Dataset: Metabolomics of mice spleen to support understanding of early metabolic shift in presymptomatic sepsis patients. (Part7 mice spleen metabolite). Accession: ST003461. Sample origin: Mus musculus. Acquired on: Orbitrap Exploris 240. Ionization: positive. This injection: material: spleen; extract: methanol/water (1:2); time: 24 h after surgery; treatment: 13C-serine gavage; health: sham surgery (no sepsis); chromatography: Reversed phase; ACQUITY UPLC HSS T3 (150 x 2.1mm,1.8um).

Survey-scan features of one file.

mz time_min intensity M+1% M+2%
510.261 6.16 2.5e6 60 -
580.823 6.16 2.4e6 36 -
714.451 6.16 2.3e6 36 -
580.573 6.16 2.1e6 72 -
253.152 6.16 1.7e6 - -
461.334 6.16 1.6e6 - -
295.165 6.16 1.5e6 - -
916.931 6.16 9.4e5 - -
130.086 6.16 8.8e5 - -
916.730 6.16 8.2e5 - -
373.245 6.16 8.1e5 - -
368.229 6.16 7.5e5 - -
72.081 6.16 7.4e5 - -
331.198 6.16 7.2e5 - -
916.530 6.16 6.5e5 - -
459.318 6.16 6.2e5 - -
251.137 6.16 6.2e5 - -
307.708 6.16 5.3e5 - -
917.130 6.16 3.5e5 - -
185.165 6.16 3.2e5 - -
917.332 6.16 2.7e5 - -
324.155 6.17 1.3e6 - -
570.072 6.17 9.8e5 - -
117.055 6.17 9.6e5 - -
455.240 6.17 9.1e5 - -
567.069 6.17 8.2e5 - -
421.285 6.17 8.0e5 - -
759.426 6.17 6.8e5 92 -
290.171 6.17 6.5e5 - -
312.153 6.17 6.2e5 - -
710.432 6.17 5.0e5 70 -
693.060 6.17 4.9e5 126 -
269.147 6.17 4.6e5 - -
778.433 6.17 4.5e5 143 -
662.401 6.17 3.4e5 - -
356.247 6.17 3.3e5 - -
507.267 6.17 3.1e5 - -
584.830 6.17 2.7e5 - -
192.069 6.18 1.7e6 - -
426.235 6.18 1.5e6 54 -
144.066 6.18 1.3e6 - -
414.214 6.18 9.2e5 30 -
648.026 6.18 9.0e5 107 -
358.198 6.18 8.0e5 - -
174.058 6.18 7.2e5 - -
498.240 6.18 6.7e5 - -
906.830 6.18 6.5e5 - -
392.714 6.18 6.1e5 - -
468.269 6.18 5.4e5 - -
150.058 6.18 4.2e5 - -
209.138 6.18 3.6e5 - -
326.208 6.18 2.8e5 - -
497.297 6.18 2.6e5 - -
649.346 6.20 2.1e6 99 -
259.105 6.20 1.9e6 - -
446.232 6.20 1.9e6 - -
401.203 6.20 8.7e5 - -
973.516 6.20 6.8e5 86 -
120.081 6.20 6.8e5 - -
185.128 6.20 6.7e5 - -
249.123 6.20 6.4e5 - -
260.160 6.20 4.7e5 - -
282.142 6.20 4.7e5 - -
191.118 6.20 4.3e5 - -
444.318 6.20 2.9e5 - -
87.100 6.21 2.1e6 - -
316.127 6.21 1.4e6 - -
243.134 6.21 1.2e6 - -
296.158 6.21 1.0e6 - -
261.144 6.21 8.8e5 - -
752.454 6.21 8.6e5 64 -
168.099 6.21 8.4e5 - -
431.706 6.21 6.5e5 41 -
402.235 6.21 5.5e5 - -
613.583 6.21 5.3e5 - -
817.775 6.21 5.2e5 - -
514.276 6.21 3.8e5 - -
430.303 6.21 3.4e5 - -
147.115 6.21 3.4e5 - -
596.271 6.21 3.2e5 - -
499.324 6.21 3.2e5 - -
694.375 6.21 3.2e5 - -
318.166 6.21 3.0e5 - -
265.122 6.22 2.3e6 - -
501.972 6.22 1.7e6 89 -
534.290 6.22 1.6e6 87 -
379.877 6.22 1.5e6 52 -
800.931 6.22 1.3e6 85 -
599.390 6.22 1.3e6 35 -
580.303 6.22 5.5e5 - -
472.324 6.22 5.3e5 - -
301.205 6.22 4.4e5 - -
613.334 6.22 3.7e5 - -
572.813 6.23 1.3e6 - -
304.187 6.23 9.6e5 - -
326.169 6.23 5.2e5 - -
755.939 6.23 4.7e5 - -
573.314 6.23 4.5e5 - -
398.239 6.23 4.4e5 - -
906.925 6.23 3.3e5 - -
389.239 6.23 3.3e5 - -
562.291 6.23 3.1e5 - -
215.139 6.23 2.8e5 - -
553.823 6.24 1.7e6 43 -
553.572 6.24 1.7e6 68 -
763.082 6.24 1.5e6 134 -
507.724 6.24 1.2e6 51 -
573.063 6.24 7.8e5 - -
866.897 6.24 7.0e5 - -
867.099 6.24 6.5e5 - -
607.330 6.24 5.7e5 - -
792.405 6.24 5.6e5 - -
866.699 6.24 5.1e5 - -
867.300 6.24 4.3e5 - -
250.681 6.24 3.8e5 - -
523.692 6.24 3.7e5 - -
725.662 6.24 3.2e5 - -
539.650 6.24 2.8e5 - -
261.127 6.25 1.8e6 - -
500.356 6.25 1.1e6 - -
263.142 6.25 1.0e6 - -
314.207 6.25 9.6e5 - -
625.787 6.25 9.0e5 66 -
650.362 6.25 8.8e5 103 -
485.772 6.25 8.2e5 52 -
641.756 6.25 7.8e5 - -
391.197 6.25 6.9e5 - -
607.078 6.25 6.6e5 - -
332.218 6.25 6.0e5 - -
525.555 6.25 6.0e5 - -
515.355 6.25 5.1e5 - -
606.828 6.25 4.3e5 - -
417.862 6.25 3.6e5 - -
722.412 6.25 3.4e5 - -
492.779 6.26 2.7e6 61 -
604.831 6.26 2.6e6 59 -
277.118 6.26 2.4e6 - -
295.129 6.26 2.4e6 - -
408.685 6.26 1.3e6 47 -
384.771 6.26 9.4e5 - -
343.198 6.26 6.3e5 - -
185.128 6.26 5.4e5 - -
494.797 6.26 5.1e5 55 -
239.137 6.26 4.6e5 - -
593.339 6.26 3.8e5 - -
525.304 6.26 3.7e5 - -
541.804 6.26 3.2e5 - -
416.756 6.26 3.2e5 - -
246.170 6.27 2.1e6 10 -
762.095 6.27 1.5e6 110 -
484.760 6.27 1.3e6 51 -
761.439 6.27 1.2e6 119 -
470.782 6.27 1.2e6 47 -
538.962 6.27 1.2e6 98 -
566.076 6.27 1.1e6 - -
804.442 6.27 9.8e5 120 -
520.251 6.27 8.5e5 - -
460.313 6.27 7.8e5 - -
297.144 6.27 7.5e5 - -
729.081 6.27 7.4e5 130 -
523.293 6.27 7.1e5 68 -
565.825 6.27 6.8e5 110 -
754.097 6.27 6.7e5 116 -
572.070 6.27 6.5e5 - -
807.940 6.27 6.5e5 95 -
632.081 6.27 6.4e5 114 -
447.229 6.27 6.3e5 - -
797.085 6.27 5.9e5 - -
704.742 6.27 5.8e5 107 -
527.282 6.27 4.8e5 - -
558.812 6.27 4.4e5 52 -
209.138 6.27 4.1e5 - -
843.439 6.27 3.7e5 - -
566.577 6.27 3.2e5 - -
457.261 6.27 2.9e5 - -
401.239 6.27 2.5e5 - -
643.301 6.28 1.6e6 82 -
757.419 6.28 1.5e6 154 -
555.314 6.28 1.1e6 18 -
70.257 6.28 9.2e5 - -
641.855 6.28 8.2e5 - -
303.095 6.28 7.8e5 - -
498.293 6.28 6.7e5 - -
659.269 6.28 6.7e5 - -
842.772 6.28 6.7e5 - -
397.244 6.28 6.3e5 - -
641.603 6.28 5.3e5 116 -
423.260 6.28 4.9e5 - -
714.434 6.28 3.9e5 - -
855.135 6.28 3.9e5 110 -
753.900 6.28 3.2e5 - -
891.111 6.28 2.9e5 - -
891.512 6.28 2.6e5 - -
275.160 6.29 1.3e6 - -
761.364 6.29 1.2e6 94 -
561.319 6.29 1.0e6 49 -
527.355 6.29 9.5e5 - -
507.912 6.29 9.0e5 72 -
315.132 6.29 6.4e5 - -
518.558 6.29 6.2e5 55 -
